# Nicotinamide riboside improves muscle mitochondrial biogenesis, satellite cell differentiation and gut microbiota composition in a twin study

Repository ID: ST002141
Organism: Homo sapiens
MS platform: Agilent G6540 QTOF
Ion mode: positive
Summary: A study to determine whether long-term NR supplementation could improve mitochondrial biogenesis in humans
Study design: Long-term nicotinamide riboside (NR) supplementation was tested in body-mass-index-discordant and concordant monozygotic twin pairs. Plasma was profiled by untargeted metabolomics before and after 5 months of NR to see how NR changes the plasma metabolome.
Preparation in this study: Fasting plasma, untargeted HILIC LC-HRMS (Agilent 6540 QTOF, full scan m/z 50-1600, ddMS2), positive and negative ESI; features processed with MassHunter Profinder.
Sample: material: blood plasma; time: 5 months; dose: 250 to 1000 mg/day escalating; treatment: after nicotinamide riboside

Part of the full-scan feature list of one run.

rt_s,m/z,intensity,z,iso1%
82,546.356,1.7e5,1,30
82,1067.703,1.5e4,1,55
82,1069.717,1.2e4,1,50
82,289.047,1.2e4,1,14
82,86.071,1.0e4,-,-
83,86.096,4.2e3,-,-
83,199.156,3.2e3,-,-
83,1045.718,4.9e4,1,52
83,158.154,3.3e3,-,-
84,522.356,1.5e6,1,26
84,1043.703,5.7e4,1,55
84,542.323,2.0e4,1,32
84,246.170,2.0e4,1,13
84,1065.686,7.7e3,1,56
84,504.344,2.3e3,1,41
84,1031.702,8.2e3,1,48
84,1063.671,3.4e3,1,57
84,280.155,3.0e3,-,-
84,560.311,2.9e3,1,34
85,510.356,1.1e5,1,26
85,585.271,6.4e4,1,33
85,1041.687,4.6e4,1,49
85,468.308,2.1e4,1,19
85,1106.616,1.2e4,1,64
85,1104.604,1.0e4,1,68
85,1029.688,6.2e3,1,51
85,583.255,4.1e3,-,-
85,584.260,3.5e3,-,-
86,520.340,1.1e6,1,28
86,1039.672,3.1e4,1,55
86,1015.674,2.1e5,1,51
86,1080.603,2.1e4,1,64
86,1005.691,1.1e4,1,50
86,509.343,5.6e3,-,-
86,1037.654,2.4e3,1,57
87,1003.698,7.9e3,1,57
87,1511.004,4.2e3,1,88
87,1030.631,2.6e3,2,63
87,496.340,7.9e6,1,27
87,991.674,1.1e6,1,52
87,508.373,3.0e4,1,30
87,184.073,2.7e4,1,8
87,1487.005,1.8e4,1,80
87,478.328,1.3e4,1,30
87,125.000,6.2e3,-,-
87,1019.133,4.5e3,1,23
87,258.110,2.7e3,1,15
88,1013.655,1.2e4,1,57
88,1018.129,3.7e3,-,-
88,166.063,2.8e3,-,-
89,518.323,4.3e4,1,26
89,534.295,8.2e3,1,26
89,989.657,8.2e4,1,52
89,142.086,2.6e3,-,-
90,494.325,5.7e5,1,25
90,977.660,8.3e3,1,58
90,987.640,7.0e3,1,47
90,516.307,3.9e3,1,26
90,482.325,9.6e4,1,24
90,202.180,1.7e4,1,15
90,975.643,2.8e3,1,51
91,482.359,8.2e4,1,25
92,319.166,3.5e3,-,-
92,266.139,3.0e3,-,-
92,492.309,2.3e3,1,37
92,137.046,9.2e4,1,6
92,250.105,5.4e3,-,-
92,286.104,4.6e3,1,15
92,154.061,3.4e3,-,-
94,963.639,3.8e3,1,43
94,468.309,1.8e5,1,23
94,247.144,6.8e4,1,17
94,188.071,7.1e3,1,13
94,424.363,2.4e3,1,26
94,194.118,2.4e3,-,-
95,244.154,3.1e3,1,18
95,490.291,3.1e3,-,-
95,464.283,3.1e3,1,40
98,257.150,3.1e3,-,-
98,151.144,4.0e4,1,9
98,76.076,3.4e4,1,4
98,166.072,1.2e4,1,11
98,258.109,3.0e3,-,-
98,112.050,2.6e3,-,-
101,304.212,7.7e4,1,17
102,143.118,2.6e3,-,-
103,232.155,4.5e4,1,14
103,181.053,5.5e3,-,-
103,245.150,4.3e3,-,-
104,526.293,2.5e3,1,45
106,177.102,3.5e3,-,-
106,160.076,3.4e3,-,-
108,570.457,2.4e3,1,30
111,134.117,2.6e3,-,-
112,312.132,3.4e3,1,22
112,478.293,2.4e3,1,25
113,243.134,3.3e3,-,-
114,271.093,6.1e3,1,17
116,240.103,4.7e3,1,16
117,310.311,3.9e3,-,-
118,228.196,2.6e3,-,-
119,548.275,3.4e3,1,34
119,526.292,1.7e4,1,26
120,338.342,5.5e3,-,-
121,502.292,1.3e4,1,29
121,601.266,8.8e3,1,39
121,503.295,3.6e3,-,-
121,352.165,3.2e3,1,19
121,524.274,2.7e3,1,32
122,512.334,6.9e3,1,29
123,504.307,5.5e3,1,26
123,186.113,2.4e3,-,-
124,482.324,9.3e3,1,28
125,103.955,2.5e3,-,-
125,265.119,5.1e4,1,15
125,480.309,1.3e4,1,25
125,309.156,9.0e3,-,-
125,303.075,2.9e3,-,-
125,130.050,2.5e3,-,-
126,287.101,1.9e4,1,17
127,144.982,7.1e3,1,10
129,500.274,4.0e3,1,27
129,151.096,2.4e3,-,-
129,298.115,2.3e3,-,-
130,478.293,1.3e4,1,26
130,284.295,2.9e3,-,-
131,130.159,3.1e3,-,-
132,454.293,1.3e4,1,28
133,476.274,4.2e3,1,30
133,198.128,2.8e3,-,-
134,130.061,5.7e3,-,-
135,160.133,1.7e5,1,9
135,218.139,6.9e4,1,11
136,296.150,3.5e3,1,15
140,466.299,4.2e3,1,36
144,137.071,3.4e4,1,9
152,380.337,2.3e3,1,35
154,276.182,5.0e3,1,18
154,160.133,4.5e3,1,8
160,118.086,5.6e3,-,-
171,627.534,3.0e3,1,50
176,468.389,2.5e3,-,-
184,121.051,7.3e3,-,-
187,84.911,3.8e3,-,-
193,204.124,2.3e6,1,9
193,145.050,7.4e3,1,8
193,144.102,4.9e3,1,13
194,85.028,5.4e3,1,8
197,242.079,1.1e4,-,-
198,794.613,3.2e3,1,21
198,626.692,3.0e3,-,-
198,964.535,3.0e3,-,-
198,710.653,2.9e3,1,15
198,1046.497,2.4e3,1,42
199,878.576,3.3e3,1,27
199,1130.457,2.4e3,1,48
199,542.730,6.3e3,1,8
199,460.768,2.4e3,-,-
200,122.925,4.9e4,1,1
200,79.990,4.2e4,1,3
200,290.847,2.0e4,1,3
200,206.886,1.7e4,1,3
200,374.808,2.3e3,-,-
201,458.769,5.7e3,1,9
201,544.729,2.9e3,-,-
201,962.536,2.7e3,-,-
205,112.896,2.0e4,-,-
205,121.051,2.7e3,-,-
205,376.298,2.3e3,-,-
206,262.758,3.2e3,-,-
206,336.691,2.8e3,-,-
206,260.760,2.6e3,-,-
207,186.828,2.3e3,-,-
212,922.010,4.9e3,1,23
213,338.342,3.7e4,1,26
213,173.092,6.7e3,-,-
213,158.067,3.4e3,-,-
214,114.893,8.7e3,-,-
216,146.117,3.1e4,1,10
216,408.368,2.4e3,-,-
216,438.379,4.2e3,-,-
217,382.379,6.8e3,1,23
218,79.990,3.3e3,-,-
218,310.311,3.3e3,-,-
220,284.295,2.5e3,-,-
223,526.431,3.0e3,-,-
226,482.405,3.9e3,-,-
228,262.165,3.0e3,1,20
232,144.102,2.1e6,1,7
232,287.197,1.8e4,1,16
232,182.058,6.9e3,1,9
232,188.140,2.3e3,1,17
235,424.363,2.4e3,-,-
237,394.353,3.9e3,-,-
238,130.159,3.1e3,-,-
238,125.107,2.3e3,-,-
240,198.128,2.8e3,-,-
244,118.086,6.0e5,1,5
244,58.065,2.6e3,-,-
244,59.073,4.0e3,-,-
244,162.124,3.4e3,1,15
245,156.042,2.5e3,-,-
246,130.086,8.7e4,1,7
246,84.081,2.9e3,-,-
249,144.982,4.7e3,-,-
249,338.342,4.4e3,-,-
254,130.159,2.4e3,-,-
254,166.087,3.9e5,1,10
254,120.081,5.6e4,1,10
254,131.049,2.4e3,1,12
259,132.102,4.6e5,1,6
259,86.096,7.5e4,1,5
259,186.113,7.6e3,1,11
259,337.143,2.3e3,1,22
260,202.119,3.3e3,-,-
261,205.098,2.8e5,1,13
261,188.071,7.8e4,1,12
261,243.054,7.7e3,-,-
261,146.061,5.2e3,1,14
261,144.081,3.2e3,1,19
261,132.081,3.0e3,1,17
262,209.092,9.9e3,1,12
262,159.092,7.1e3,-,-
262,176.128,2.4e3,-,-
265,130.086,6.4e3,1,5
265,146.980,2.5e3,-,-
266,144.102,2.6e4,1,10
266,121.051,6.5e3,1,11
267,229.155,2.3e4,1,16
270,148.097,3.1e3,-,-
271,202.119,3.2e3,1,11
273,132.102,3.5e5,1,6
273,86.096,7.0e4,1,5
273,248.150,2.8e4,1,13
273,138.055,2.0e4,1,9
277,122.081,2.9e3,-,-
277,194.118,3.4e3,-,-
282,64.016,3.2e4,1,3
283,90.977,7.7e4,-,-
283,158.964,3.6e4,-,-
283,362.926,2.1e4,1,8
283,294.939,1.4e4,1,5
283,498.900,1.2e4,1,9
283,566.887,9.3e3,-,-
283,634.874,7.4e3,-,-
283,770.849,6.2e3,1,15
284,226.952,9.8e4,1,3
284,430.913,1.6e4,1,7
284,702.862,6.9e3,1,15
284,906.823,5.2e3,-,-
284,105.042,4.8e3,1,8
284,1178.771,3.8e3,-,-
284,838.836,5.8e3,1,17
284,974.810,4.8e3,1,19
284,282.119,2.5e3,-,-
285,1518.706,2.6e3,1,28
286,1110.784,3.8e3,-,-
286,1246.758,3.2e3,1,28
287,1314.746,3.1e3,-,-
287,1382.732,3.0e3,1,27
287,1450.720,2.4e3,1,31
287,1042.797,4.5e3,1,21
293,182.079,1.5e4,1,10
293,150.058,1.4e4,-,-
294,160.097,3.8e4,1,9
294,198.052,4.0e3,-,-
295,161.129,1.6e4,1,10
295,144.982,4.0e3,-,-
298,203.140,7.6e3,-,-
303,403.009,4.9e3,-,-
303,213.000,5.1e3,-,-
306,180.049,3.0e3,-,-
307,118.086,1.7e5,1,6
307,72.081,4.1e4,1,6
307,148.097,2.9e3,-,-
308,162.113,2.1e6,1,7
308,158.964,2.4e3,-,-
309,116.071,3.4e5,1,5
309,70.065,3.3e4,1,5
309,184.095,7.3e3,-,-
309,160.035,6.0e3,-,-
309,138.053,4.9e3,-,-
314,130.086,7.3e3,1,13
314,229.155,1.4e4,1,14
320,182.081,8.8e4,1,10
320,204.062,2.3e4,1,14
320,165.055,8.5e3,-,-
320,220.037,5.5e3,-,-
320,226.045,3.3e3,-,-
320,136.076,5.9e3,1,12
320,430.161,3.9e3,1,25
323,276.143,2.8e3,1,23
323,385.121,2.9e3,1,42
325,360.324,7.2e3,1,31
325,144.102,3.3e3,-,-
327,383.116,8.3e4,1,13
328,198.097,6.9e3,1,11
328,188.103,2.3e3,-,-
329,438.379,2.5e3,-,-
329,173.092,4.7e3,-,-
329,205.058,3.9e3,-,-
331,203.053,2.6e5,1,7
332,219.027,1.9e4,-,-
332,195.122,2.4e3,-,-
334,173.129,6.6e3,1,11
336,126.022,7.7e3,-,-
336,194.118,5.5e3,-,-
336,169.986,3.5e3,-,-
336,398.033,2.5e3,-,-
336,104.071,7.7e3,-,-
336,278.125,2.7e3,-,-
340,224.128,9.0e3,1,15
340,162.113,6.3e3,-,-
340,226.952,3.7e3,-,-
342,122.081,1.3e5,1,5
345,104.071,8.1e3,-,-
347,154.059,5.2e3,-,-
347,132.077,3.5e5,1,5
347,263.147,1.1e4,-,-
351,90.055,7.2e4,1,5
351,104.071,6.3e3,1,5
351,189.123,7.7e3,-,-
351,217.130,3.2e3,-,-
354,129.066,1.6e5,1,6
354,118.061,8.5e3,1,6
354,83.060,6.1e3,-,-
359,120.065,8.8e4,1,6
359,74.060,1.2e4,1,4
359,102.055,7.9e3,-,-
361,175.108,4.8e3,-,-
367,76.039,6.1e3,-,-
370,269.124,3.1e3,-,-
378,159.149,2.5e3,-,-
379,147.077,5.6e5,1,7
379,130.050,1.3e5,1,6
379,169.058,2.4e4,1,6
379,84.044,6.7e3,-,-
379,185.032,4.3e3,-,-
379,101.071,3.7e3,-,-
379,347.065,3.1e3,-,-
379,492.127,3.0e3,-,-
379,191.114,2.8e3,-,-
379,365.105,2.7e3,-,-
379,229.119,2.7e3,-,-
379,477.162,2.7e3,-,-
379,410.050,2.6e3,-,-
381,106.050,4.3e3,-,-
382,122.081,1.9e4,-,-
382,190.119,5.4e3,-,-
383,188.176,3.4e3,1,12
384,258.110,5.4e4,1,8
384,368.999,3.1e3,-,-
385,133.061,3.6e4,1,5
385,479.069,3.0e3,1,16
385,478.063,2.6e3,-,-
385,824.074,2.3e3,1,32
386,315.080,1.1e4,1,14
386,87.055,2.5e3,-,-
386,293.099,1.7e5,1,10
386,1384.038,2.7e3,1,58
387,347.017,3.5e4,1,14
387,346.010,1.7e4,-,-
387,1038.030,8.3e3,1,80
387,1037.026,4.9e3,-,-
387,160.061,4.0e3,-,-
387,691.019,3.6e3,-,-
387,1436.953,2.4e3,1,91
387,693.026,1.2e4,1,27
388,692.020,1.0e4,-,-
388,147.113,4.5e3,1,10
389,124.087,5.6e3,1,13
390,170.093,7.0e4,1,8
392,148.060,6.9e3,-,-
393,176.103,9.5e4,1,7
393,159.076,2.1e4,1,9
393,522.112,2.8e3,-,-
395,203.151,1.5e4,1,11
404,217.082,1.5e4,1,11
413,175.145,2.6e3,-,-
417,189.160,5.9e3,1,12
419,178.059,2.7e3,-,-
419,156.077,2.0e5,1,8
419,110.071,1.0e4,1,8
420,161.129,5.7e3,1,12
421,189.135,5.1e3,-,-
424,170.093,3.5e3,1,14
428,175.119,1.0e5,1,7
438,147.113,1.0e5,1,6
438,130.086,1.3e4,1,10
441,133.097,9.7e3,1,6
441,116.070,2.6e3,-,-
444,141.959,2.6e3,-,-
446,182.985,2.9e3,-,-
455,110.008,2.3e3,-,-
456,151.035,6.1e3,-,-
461,349.018,6.2e3,-,-
477,293.098,1.4e4,1,13
483,228.196,2.4e3,-,-
488,255.944,6.2e3,1,9
488,344.875,2.8e3,-,-
